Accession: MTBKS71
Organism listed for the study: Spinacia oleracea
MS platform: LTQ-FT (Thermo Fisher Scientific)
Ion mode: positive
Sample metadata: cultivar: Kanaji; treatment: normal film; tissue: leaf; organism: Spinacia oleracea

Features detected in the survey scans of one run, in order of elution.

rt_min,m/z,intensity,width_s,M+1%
2.84,810.416,3.0e5,17,88
6.14,811.425,6.4e4,12,3
6.30,325.113,6.1e5,10,11
6.33,417.161,2.4e5,10,17
6.36,593.216,1.8e5,8,21
6.36,455.117,9.2e4,10,17
6.39,519.179,3.8e4,8,-
6.43,425.266,7.9e4,9,-
6.43,460.704,7.7e4,13,-
6.46,235.165,9.0e5,7,11
6.46,766.478,1.4e5,7,-
6.46,883.558,1.2e5,7,39
6.46,649.399,1.1e5,7,-
6.46,425.254,3.9e4,11,-
6.49,352.244,2.1e6,7,13
6.49,469.324,1.8e6,7,21
6.49,586.403,1.2e6,7,27
6.49,703.482,4.9e5,7,38
6.49,820.561,2.5e5,7,-
6.49,614.238,1.4e5,11,-
6.49,691.018,1.4e5,13,-
6.49,552.818,1.2e5,9,-
6.49,789.725,1.2e5,11,-
6.49,394.872,8.7e4,13,-
6.49,502.563,8.1e4,9,-
6.49,460.683,7.5e4,9,-
6.49,1000.635,7.3e4,7,-
6.49,425.246,7.3e4,15,-
6.49,507.280,6.5e4,7,-
6.49,552.829,5.9e4,9,-
6.49,368.548,5.2e4,15,-
6.49,394.877,4.7e4,11,-
6.49,394.866,4.6e4,16,-
6.49,502.572,4.4e4,7,-
6.49,460.675,4.4e4,15,-
6.49,502.553,4.3e4,15,-
6.49,690.997,4.3e4,15,-
6.49,460.690,3.8e4,13,-
6.49,368.542,3.4e4,13,-
6.49,368.553,3.4e4,11,-
6.51,691.035,6.5e4,16,-
6.51,614.253,6.2e4,11,-
6.51,394.881,4.6e4,13,-
6.51,425.257,3.9e4,11,-
6.51,460.694,3.5e4,11,-
6.51,425.232,3.2e4,9,-
6.54,1105.589,3.9e4,15,-
6.61,353.084,2.9e4,9,-
6.67,370.171,6.7e4,5,-
6.67,255.108,5.0e4,7,-
6.70,800.304,1.4e5,6,34
6.70,1142.423,6.3e4,7,46
6.73,458.187,4.4e5,9,17
6.79,325.113,4.1e5,11,11
6.79,649.220,9.7e4,9,28
6.79,487.167,5.2e4,11,20
6.79,1369.476,4.8e4,15,60
6.82,1027.358,6.4e4,17,42
6.85,685.241,1.6e5,17,30
6.85,343.124,1.1e5,15,13
6.85,667.231,5.6e4,13,32
6.85,505.177,4.3e4,17,22
6.85,847.295,3.6e4,17,31
6.85,1189.411,3.2e4,13,55
6.92,1065.314,5.1e4,13,-
6.95,723.197,1.6e5,13,26
6.95,381.080,1.5e5,21,13
6.95,702.268,7.3e4,15,29
6.95,235.181,3.1e4,23,-
6.98,360.150,7.4e4,19,17
7.01,677.181,8.3e4,7,30
7.01,335.064,5.1e4,6,-
7.04,287.124,7.2e4,7,-
7.04,629.241,4.3e4,9,27
7.07,543.133,1.3e5,7,18
7.07,522.204,5.1e4,7,19
7.07,325.113,4.8e4,5,14
7.07,235.181,3.7e4,21,-
7.13,249.037,3.2e4,5,-
7.19,348.071,2.4e5,5,-
7.19,691.048,2.9e4,17,-
7.22,395.099,2.9e4,7,-
7.25,483.116,2.9e4,7,-
7.28,307.083,4.8e5,13,20
7.30,613.160,2.3e5,10,20
7.30,478.142,6.9e4,13,33
7.30,460.203,5.1e4,7,30
7.30,308.081,3.4e4,12,31
7.53,308.091,2.1e5,18,10
8.08,235.181,5.0e4,49,17
8.25,235.181,4.1e4,14,-
8.49,235.181,4.5e4,41,-
9.40,235.181,4.3e4,19,-
9.75,235.181,4.3e4,19,-
10.14,308.091,3.8e5,5,9
10.17,664.118,6.6e4,9,24
10.17,500.119,3.5e4,7,-
10.17,330.119,2.9e4,7,-
10.46,235.181,4.1e4,18,-
10.69,235.181,4.8e4,55,16
